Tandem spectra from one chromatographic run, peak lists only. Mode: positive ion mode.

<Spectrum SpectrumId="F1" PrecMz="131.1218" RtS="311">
<Mz>43.0182 55.0559 60.0453 71.0673 72.0827 114.0924</Mz>
<ab>20 8 6 6 100 5</ab>
</Spectrum>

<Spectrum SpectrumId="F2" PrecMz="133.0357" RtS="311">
<Mz>40.0355 41.0376 43.0182 44.0483 44.9804 46.9950 49.9724 51.0340 53.0402 54.8923 56.0520 58.0647 58.9990 60.0486 61.0162 63.9915 64.9303 68.9823 70.0650 70.9963 72.0851 72.9395 73.0476 74.0431 76.9209 79.0368 85.0090 87.0293 96.0075 97.1330 99.1112 99.9482 100.9158 109.9545 111.1218 114.0219</Mz>
<ab>21 21 21 21 50 21 21 21 21 21 21 21 25 21 25 21 25 21 21 25 100 21 21 21 21 21 25 50 21 21 25 21 21 21 21 21</ab>
</Spectrum>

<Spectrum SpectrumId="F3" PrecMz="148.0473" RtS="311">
<Mz>46.9940 74.0068 88.0246 102.0030 120.0142</Mz>
<ab>13 100 12 13 5</ab>
</Spectrum>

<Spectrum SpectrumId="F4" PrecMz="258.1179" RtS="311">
<Mz>60.0442 74.0093 84.0464 86.0996 98.9755 129.0653 130.0555 147.0821 195.0815</Mz>
<ab>8 12 100 8 29 15 31 8 8</ab>
</Spectrum>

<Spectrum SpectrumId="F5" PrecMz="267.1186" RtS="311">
<Mz>54.0253 55.0527 79.0393 84.0451 93.0467 96.0832 98.9951 110.0768 112.0392 118.0761 122.0753 124.0913 127.1660 146.0443 155.0881 156.0802 162.0496 176.0936 186.0896 186.9821 188.0887 189.0073 189.1928 192.0606 193.8840 201.8344 204.0788 206.1318 208.0733 209.1085 212.7907 213.0901 221.1139 249.0932 250.1190 253.9027</Mz>
<ab>10 10 11 56 11 23 11 100 11 11 11 11 11 23 11 34 11 23 10 10 10 10 10 10 10 10 23 10 10 10 10 10 34 11 11 11</ab>
</Spectrum>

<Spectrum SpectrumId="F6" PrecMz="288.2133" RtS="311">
<Mz>60.0551 70.0674 75.8927 86.0983 130.1004 141.0954 156.0802 157.1126 158.1059 175.1252 184.8971 185.0481 187.1051 194.9108 195.1522 197.1322 199.0073 199.1183 199.8150 203.9142 207.9619 208.1139 209.9242 210.2094 211.1212 213.2050 214.2303 215.1074 215.7840 216.2384 223.1015 225.1866 252.0341 252.9139 257.1962 288.2151</Mz>
<ab>40 60 20 80 20 20 20 20 20 100 17 17 17 17 17 17 17 17 17 17 17 17 17 17 20 17 17 17 17 17 17 20 20 20 20 20</ab>
</Spectrum>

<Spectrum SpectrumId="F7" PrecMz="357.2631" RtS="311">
<Mz>84.0850 129.1084 130.0923 175.1196 183.1527 193.1216 211.1518 231.1944 233.7314 234.0043 236.0209 239.0967 240.1279 240.9191 241.1198 243.0068 244.8307 249.7746 250.1701 251.0377 251.1691 251.8846 253.9968 258.0286 260.9058 265.9192 271.8300 272.7112 272.9805 275.9560 278.7482 285.8436 288.2175 298.1554 337.9388 357.2607</Mz>
<ab>100 8 8 8 31 8 16 7 7 7 7 7 7 7 7 7 7 7 8 7 7 7 7 7 7 7 7 7 7 7 7 7 8 8 8 16</ab>
</Spectrum>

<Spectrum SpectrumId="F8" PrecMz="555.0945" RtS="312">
<Mz>66.9766 84.0773 107.8748 176.8777 183.1432 235.1602 262.7979 293.1461 329.1125 355.0779 356.9208 357.2554 358.1059 358.8270 362.0367 394.8892 396.1833 396.4099 400.3369 402.2203 403.2638 403.8115 408.2064 409.8379 413.8507 414.8949 415.4590 419.8389 422.4894 425.4381 438.2116 456.2061 494.8680 549.3965 553.3466 555.0902</Mz>
<ab>10 10 10 10 10 10 10 10 10 9 9 10 9 20 9 10 20 9 9 9 9 9 9 9 9 9 9 9 9 9 40 10 10 10 10 100</ab>
</Spectrum>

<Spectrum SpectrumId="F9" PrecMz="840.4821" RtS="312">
<Mz>82.9587 122.8825 132.0456 150.9144 174.0481 243.1010 244.2461 253.1866 299.9514 316.1008 344.9111 346.1127 398.2504 435.1544 437.1561 438.1999 448.2148 449.4057 467.2798 511.3093 539.5098 540.9568 555.0902 555.2723 568.3064 569.6305 590.6265 592.6639 596.2926 601.9478 602.6238 606.8193 689.0007 709.3681 740.7986 840.4851</Mz>
<ab>2 2 2 4 2 2 2 2 2 2 2 2 2 2 2 2 2 4 2 4 2 2 8 2 2 2 2 4 4 2 2 2 4 6 4 100</ab>
</Spectrum>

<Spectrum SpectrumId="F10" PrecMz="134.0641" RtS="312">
<Mz>40.0639 41.0403 43.0228 44.0493 45.0397 49.9247 52.9134 57.9480 58.0679 59.9941 62.0060 62.9815 64.9257 65.0402 70.0674 70.9240 71.0519 74.0226 77.0281 79.0567 80.8714 84.0374 85.9627 88.0773 91.0592 93.0589 95.0131 97.0610 102.8792 106.0651 106.9034 111.9975 112.9559 117.1053 123.0118 124.1116</Mz>
<ab>29 29 29 33 33 29 29 29 29 33 29 29 33 33 100 29 33 33 33 29 29 29 29 100 29 29 29 29 29 33 33 29 29 29 29 29</ab>
</Spectrum>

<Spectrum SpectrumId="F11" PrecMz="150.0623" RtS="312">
<Mz>44.9804 56.0499 61.0118 74.0250 87.0266</Mz>
<ab>6 73 100 13 9</ab>
</Spectrum>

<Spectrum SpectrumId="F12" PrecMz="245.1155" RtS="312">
<Mz>58.0658 59.0746 60.0834 67.0422 70.0662 71.0602 71.9956 80.0508 82.0256 84.0515 87.0516 96.0681 98.0062 98.9797 102.9733 113.1128 114.0924 115.0898 125.0214 133.1039 140.0756 142.0368 145.9339 151.0612 155.0758 158.0423 159.1059 161.0993 164.8886 166.1035 168.1438 168.8370 174.8500 183.0595 184.0992 223.2569</Mz>
<ab>23 8 15 8 72 8 8 8 8 15 8 15 15 8 23 43 8 8 30 8 8 38 7 7 7 8 7 7 8 7 7 7 7 8 100 8</ab>
</Spectrum>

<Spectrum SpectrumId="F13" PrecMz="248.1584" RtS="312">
<Mz>55.0569 60.0834 67.0146 70.0639 74.0601 85.0310 85.8859 87.0476 88.8612 103.0432 116.0810 121.1284 125.0276 136.0613 136.9381 137.0631 140.0507 141.1472 142.0000 142.9965 144.1078 145.0981 146.9236 149.1620 151.0042 152.0456 155.9451 158.0370 159.0704 169.0800 184.0973 201.0506 202.1121 205.7687 206.8002 230.1123</Mz>
<ab>6 6 6 6 6 100 6 18 6 23 6 6 6 6 5 5 5 5 6 5 6 5 6 5 5 5 5 6 5 6 6 6 6 6 6 6</ab>
</Spectrum>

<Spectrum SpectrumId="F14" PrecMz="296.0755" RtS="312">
<Mz>46.0651 59.0346 120.0004 149.0264 153.8706 188.0444 196.0564 196.9567 198.9815 202.0461 205.7728 206.0692 208.2031 209.1817 211.7915 212.9650 213.2194 216.1289 219.0602 222.1244 223.9819 224.9821 227.0421 227.1691 230.7630 234.0624 236.0835 236.2131 236.9978 238.1133 239.0250 239.7404 242.7461 259.8717 267.8156 268.8768</Mz>
<ab>100 15 31 46 15 15 13 15 13 13 13 13 15 13 13 13 13 31 13 13 15 13 13 13 13 13 13 13 13 13 15 13 13 15 13 13</ab>
</Spectrum>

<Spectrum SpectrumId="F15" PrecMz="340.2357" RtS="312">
<Mz>58.0679 59.0735 62.0614 84.0477 85.0660 90.0628 111.0210 116.1173 135.9957 138.1396 176.8815 178.8795 218.2020 220.0410 222.8371 224.8367 225.0411 225.2330 226.8134 229.2242 233.1860 241.1722 243.9892 244.7604 244.9319 245.1761 246.2621 247.9367 249.9412 250.8864 257.9744 269.1927 271.7257 279.1167 322.6559 340.2342</Mz>
<ab>13 7 7 7 7 13 7 7 7 7 13 26 6 7 6 6 6 6 6 6 7 20 6 6 6 6 6 6 7 6 7 13 7 7 7 100</ab>
</Spectrum>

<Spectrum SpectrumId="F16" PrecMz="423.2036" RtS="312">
<Mz>70.0697 87.1093 89.0030 110.0636 119.8434 125.1377 136.0810 157.1038 167.0921 176.8815 178.8833 185.0959 223.1309 235.1257 238.9642 239.1141 244.0573 249.0045 251.1090 256.7727 261.9556 263.2013 263.8081 264.7494 264.9667 268.7755 270.9109 271.1839 282.1891 295.1660 316.2982 326.1287 340.2342 362.2507 380.3306 405.1711</Mz>
<ab>100 25 25 25 25 25 50 50 50 100 50 50 25 25 25 50 25 25 25 25 21 21 21 21 21 21 25 21 25 25 21 25 50 25 25 25</ab>
</Spectrum>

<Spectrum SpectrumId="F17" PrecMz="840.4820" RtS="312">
<Mz>98.0340 115.0250 119.9388 176.8796 258.7673 274.3242 281.7880 311.7706 314.1200 314.7530 326.1185 326.2987 348.2653 386.3344 455.2940 455.9810 458.1863 479.5106 486.3699 499.9362 515.7679 529.2536 554.6334 592.6570 596.2892 600.6658 618.7134 624.6318 630.2748 656.6540 667.8183 670.6832 681.3748 706.1751 709.3906 840.4810</Mz>
<ab>3 3 3 3 3 3 7 3 3 3 3 3 3 3 3 3 3 3 3 3 3 3 3 3 7 3 7 3 3 3 3 3 3 3 7 100</ab>
</Spectrum>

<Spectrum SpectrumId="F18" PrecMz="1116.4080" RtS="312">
<Mz>141.9949 226.1049 270.3144 423.0009 438.0410 442.4051 523.5496 592.6228 596.2926 709.3793 735.7619 762.9561 763.9191 766.9713 769.4642 771.0361 771.5942 772.1642 772.3088 773.9969 774.7165 776.1058 776.2154 822.5005 840.4851 841.0108 841.2839 869.5706 871.9966 896.2495 907.9543 930.6313 1068.9244 1070.1149 1098.4075 1116.4128</Mz>
<ab>5 5 5 5 5 5 5 5 5 5 5 4 4 4 4 4 4 4 4 4 4 4 4 5 28 5 9 5 5 5 5 5 5 5 5 100</ab>
</Spectrum>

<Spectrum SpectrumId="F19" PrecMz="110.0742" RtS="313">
<Mz>41.0097 42.0357 54.0387 55.0236 56.0489 58.9742 63.9814 65.0232 66.0368 67.0445 72.9648 75.0673 81.0371 82.9152 83.0445 85.8937 89.0600 91.0995 92.0503 93.0453 94.0335 97.0182 98.0591 100.0284 102.9605 105.0285</Mz>
<ab>86 86 86 86 100 100 86 86 86 86 86 86 86 86 100 86 86 86 86 86 86 86 86 86 86 86</ab>
</Spectrum>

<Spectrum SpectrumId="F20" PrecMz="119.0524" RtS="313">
<Mz>40.0266 41.0376 42.0339 43.0412 44.0512 45.0341 46.0413 46.9940 50.9517 51.9781 53.0412 53.9096 54.0459 55.0528 55.8922 56.0583 57.0582 58.0668 59.0703 60.0780 62.9291 63.8926 65.0413 66.0402 69.0570 70.0698 70.8862 71.0650 72.0827 73.0861 80.0382 82.9088 91.0565 99.0917 102.0882 114.9120</Mz>
<ab>5 5 16 5 16 5 5 5 5 5 5 5 5 29 5 100 16 22 37 11 16 5 5 5 5 5 5 5 22 76 5 5 11 5 5 5</ab>
</Spectrum>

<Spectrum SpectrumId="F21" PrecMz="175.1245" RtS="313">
<Mz>44.0512 60.0606 70.0674 72.0803 84.0464 98.0605 130.0683 132.0456 158.0600</Mz>
<ab>6 9 100 6 6 6 9 6 6</ab>
</Spectrum>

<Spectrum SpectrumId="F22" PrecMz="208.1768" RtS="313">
<Mz>45.0360 56.0499 57.0699 59.0509 70.0686 71.0709 98.0633 111.0966 114.0970 120.0497 123.0742 126.0260 136.0794 137.0829 138.1694 139.0861 140.9569 142.0921 144.0319 145.1066 146.0766 147.0736 148.1185 151.1044 151.9555 153.9892 155.0146 165.1179 166.1199 168.9576 171.0539 174.1576 178.1323 192.1464 193.1549 208.1748</Mz>
<ab>5 5 5 5 5 5 5 5 5 5 5 11 5 5 5 5 5 5 5 5 5 5 5 5 5 5 5 5 5 5 5 5 11 11 38 100</ab>
</Spectrum>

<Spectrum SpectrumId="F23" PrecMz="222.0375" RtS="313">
<Mz>54.9871 98.9784 208.1707</Mz>
<ab>6 100 5</ab>
</Spectrum>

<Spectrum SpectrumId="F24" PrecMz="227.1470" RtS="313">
<Mz>42.0376 46.0670 69.0734 70.0639 81.0409 84.0812 86.0996 95.0652 98.9798 110.0769 112.9978 120.0605 125.0701 126.0780 136.0859 138.1033 138.9220 139.0778 140.1855 140.9169 141.8828 142.0201 144.9306 145.9951 148.8103 150.0765 153.1202 154.0537 155.0846 156.8802 158.1201 181.0968 183.0843 184.0840 192.1406 210.1096</Mz>
<ab>13 13 13 26 13 100 13 26 38 13 13 13 13 13 13 13 11 11 11 11 11 13 13 11 11 11 11 11 11 11 38 13 11 13 26 13</ab>
</Spectrum>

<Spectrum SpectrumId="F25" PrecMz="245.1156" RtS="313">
<Mz>58.0647 59.0725 60.0780 70.0686 71.0472 75.9380 80.0520 81.0447 84.0838 98.0035 101.0133 102.9690 113.1128 116.0704 125.0214 140.0773 142.0352 151.1908 155.9855 156.1505 156.8010 160.9032 162.0354 163.0872 166.1127 167.0995 168.2040 169.0106 170.0976 172.0589 175.1178 184.0935 194.8932 214.1152 228.0979 233.8561</Mz>
<ab>88 35 18 35 18 18 53 18 18 35 35 53 98 35 71 18 88 18 15 15 15 15 15 15 15 15 15 15 15 15 15 100 18 18 18 18</ab>
</Spectrum>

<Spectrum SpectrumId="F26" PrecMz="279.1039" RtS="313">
<Mz>57.0699 149.0264 201.0546 279.1027</Mz>
<ab>10 100 11 17</ab>
</Spectrum>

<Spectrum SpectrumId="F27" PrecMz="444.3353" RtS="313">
<Mz>57.0571 63.0629 67.0445 72.0803 84.0696 116.0750 127.0805 129.1053 145.8457 147.1248 149.0299 150.0731 165.0854 168.9741 171.1550 181.0760 185.0979 188.0926 199.1541 201.0566 228.1722 246.1939 279.1004 279.6947 297.2074 298.2453 312.1728 325.8192 326.3902 329.1866 336.7953 340.8801 359.8848 402.2486 416.1928 444.3405</Mz>
<ab>20 20 20 20 20 40 20 40 20 40 100 20 20 20 60 20 20 20 40 20 20 80 80 20 20 20 20 20 20 20 17 17 20 20 20 60</ab>
</Spectrum>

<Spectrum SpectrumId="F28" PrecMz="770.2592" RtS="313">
<Mz>116.0644 313.7566 360.7384 397.2947 416.7951 444.3287 447.6706 451.4609 451.7267 452.2525 454.8505 460.4424 532.2811 532.4205 533.3191 535.5153 536.1074 538.3974 540.0715 540.6138 541.5880 542.6678 543.3654 543.8701 544.7291 550.6821 552.6428 565.8568 572.2096 637.1880 663.8476 672.3405 711.4735 718.2370 768.0851 770.2521</Mz>
<ab>10 10 10 10 10 30 9 9 9 9 9 10 9 9 9 9 9 9 9 9 9 9 9 9 9 10 10 10 10 10 10 10 10 10 10 100</ab>
</Spectrum>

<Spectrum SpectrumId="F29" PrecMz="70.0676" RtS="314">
<Mz>41.0385 43.0569 44.5515 49.9783 52.4940 53.0166 54.0149 54.4994 55.1435 56.4789 56.7814 57.9790 58.5615 59.3709 59.9691 61.3361 61.5178 61.8390 63.7040 65.4795 68.0574 68.5627 70.0673</Mz>
<ab>12 12 6 5 5 5 5 5 5 5 5 5 5 5 5 5 5 6 5 5 6 5 100</ab>
</Spectrum>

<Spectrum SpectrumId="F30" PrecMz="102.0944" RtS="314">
<Mz>41.0403 42.0348 43.0569 46.9968 57.0454 58.0668 59.0767</Mz>
<ab>12 12 9 6 6 100 12</ab>
</Spectrum>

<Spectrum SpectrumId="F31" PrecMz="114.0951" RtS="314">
<Mz>41.0403 42.0311 43.0200 44.0492 44.9794 45.9869 53.0422 53.9984 54.9245 55.0579 57.0475 57.9640 58.0689 60.0474 62.9669 68.0528 68.9601 69.0733 70.0426 72.0815 72.9395 73.0692 77.0972 80.1035 81.0535 86.9676 90.0814 91.0001 93.0818 94.9035 95.9083 97.0790 98.1272 99.0440 99.8667 104.1373</Mz>
<ab>23 8 47 38 6 6 8 8 6 38 8 6 8 15 6 15 6 6 15 100 6 6 6 6 6 6 6 6 6 6 6 8 6 6 8 6</ab>
</Spectrum>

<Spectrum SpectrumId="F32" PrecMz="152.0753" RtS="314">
<Mz>40.9494 41.9810 42.9721 45.9792 46.9814 47.9847 51.0008 55.0579 56.0541 57.0581 58.0679 59.0756 60.9964 63.0071 65.0401 67.0410 72.0826 77.0429 79.0554 80.0545 81.0585 85.0297 87.9665 89.0255 90.0574 92.0488 94.0661 96.0928 106.0665 107.0763 108.9326 109.0867 124.0755 134.0686 135.0304 152.0749</Mz>
<ab>10 9 9 9 9 9 9 41 31 86 41 10 10 100 10 10 59 10 20 10 10 10 10 10 10 10 10 10 51 51 10 9 10 20 10 20</ab>
</Spectrum>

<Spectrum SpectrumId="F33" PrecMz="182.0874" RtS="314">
<Mz>77.0429 91.0551 95.0500 98.9769 103.0559 107.0530 118.0653 119.0508 123.0460 136.0792</Mz>
<ab>9 100 42 11 6 4 5 59 44 58</ab>
</Spectrum>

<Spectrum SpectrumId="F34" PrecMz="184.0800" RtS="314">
<Mz>45.0350 58.0646 60.0812 65.0412 71.0744 81.0471 82.0637 82.9983 86.0956 91.0564 93.0439 95.0541 96.0542 98.9867 101.0089 104.1101 111.0061 119.0492 121.0572 123.0460 125.0024 136.0841 149.0400 166.0654</Mz>
<ab>11 6 9 6 20 6 6 45 77 18 6 9 6 47 11 6 20 9 9 14 100 6 6 6</ab>
</Spectrum>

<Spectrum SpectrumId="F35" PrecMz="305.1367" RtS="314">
<Mz>83.0661 93.0452 95.0624 106.0651 110.0723 112.0927 118.0882 120.0588 122.0612 123.0694 124.0818 125.0056 140.0239 148.0807 150.0574 152.0767 155.9256 156.0836 160.9083 162.0907 175.0785 176.8757 186.1124 196.9506 199.0943 200.0891 203.1181 214.1087 216.1226 226.1090 232.1119 242.0983 243.1358 244.1164 261.1463 270.1017</Mz>
<ab>16 16 31 16 63 98 16 16 16 47 47 16 16 31 100 31 16 47 16 16 16 16 16 16 63 31 31 63 47 63 47 31 63 79 31 79</ab>
</Spectrum>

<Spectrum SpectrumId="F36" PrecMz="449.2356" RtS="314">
<Mz>70.0709 74.0612 112.0956 116.0718 146.0662 150.0609 158.0969 174.0554 175.1194 203.1181 214.1108 215.1217 216.1453 226.1322 241.1371 242.1179 244.1142 247.1206 259.1538 261.9918 275.1067 276.1660 280.3387 281.7241 285.1809 286.8684 287.1041 297.7331 352.3499 371.1960 387.1992 405.2018 414.1878 422.4746 431.2258 449.2325</Mz>
<ab>4 13 4 9 9 4 4 4 17 4 4 9 9 4 9 4 4 4 22 4 4 4 4 4 4 4 4 4 4 4 4 9 4 4 4 100</ab>
</Spectrum>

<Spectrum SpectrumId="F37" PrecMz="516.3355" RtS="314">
<Mz>86.0995 115.8494 143.0266 144.0638 145.0405 175.1287 176.8832 225.1316 228.1338 243.1358 243.8003 253.1887 257.1645 259.1561 262.1442 276.8904 296.9843 323.2946 368.2182 369.0898 370.2625 387.1826 399.2491 407.2214 411.2841 417.2538 418.8515 427.6524 431.2229 438.2525 439.4920 449.2474 498.3251 499.3358 513.3638 516.3358</Mz>
<ab>3 3 3 3 3 7 7 7 3 3 3 3 7 7 3 3 3 3 3 3 3 3 7 3 3 20 3 3 3 3 3 10 3 3 3 100</ab>
</Spectrum>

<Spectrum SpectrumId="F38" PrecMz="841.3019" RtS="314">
<Mz>40.9701 208.9783 279.7907 384.2101 417.2624 420.2793 516.3422 557.4929 566.7524 571.1572 572.2560 572.4040 573.6824 573.9012 574.0426 575.0633 577.7018 582.6881 585.3678 590.2675 591.2307 592.3419 592.6429 593.2657 593.6115 608.0797 608.2529 608.8111 610.1191 614.1804 621.8315 721.8792 723.4734 743.6542 838.6968 841.3036</Mz>
<ab>1 1 1 1 1 1 6 1 1 1 1 1 1 1 1 1 1 1 1 1 1 1 1 1 1 1 1 1 1 1 1 1 1 3 1 100</ab>
</Spectrum>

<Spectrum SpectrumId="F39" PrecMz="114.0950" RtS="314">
<Mz>40.9143 41.0412 42.0348 43.0200 44.0520 45.0435 46.9275 47.0450 53.0391 53.9467 55.0590 55.9552 57.0581 58.9968 60.0485 68.0539 70.0662 71.0696 72.0815 73.0788 75.9269 80.0520 86.0200 87.0331 88.0126 90.1001 93.9285 96.0859 97.0651 101.0739 101.9944 111.0002 114.0983</Mz>
<ab>17 60 17 100 20 17 17 17 17 17 40 17 17 17 40 60 20 40 100 17 17 17 17 17 17 17 17 20 20 17 20 17 20</ab>
</Spectrum>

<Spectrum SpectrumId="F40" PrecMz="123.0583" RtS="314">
<Mz>41.0277 42.0339 53.0412 77.0416 78.0354 79.0417 80.0520 82.0586 96.0487 123.0601</Mz>
<ab>13 85 16 7 36 7 100 7 10 48</ab>
</Spectrum>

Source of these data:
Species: Homo sapiens
Acquired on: ABI Sciex 6600 TripleTOF
Sample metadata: strain: MCF-7; material: breast cancer cells; genotype: YEATS8 knockdown; sample source: MCF-7 cell; chromatography: Reversed phase; ACQUITY UPLC BEH Amide (100 x 2.1mm,1.7um)
Study: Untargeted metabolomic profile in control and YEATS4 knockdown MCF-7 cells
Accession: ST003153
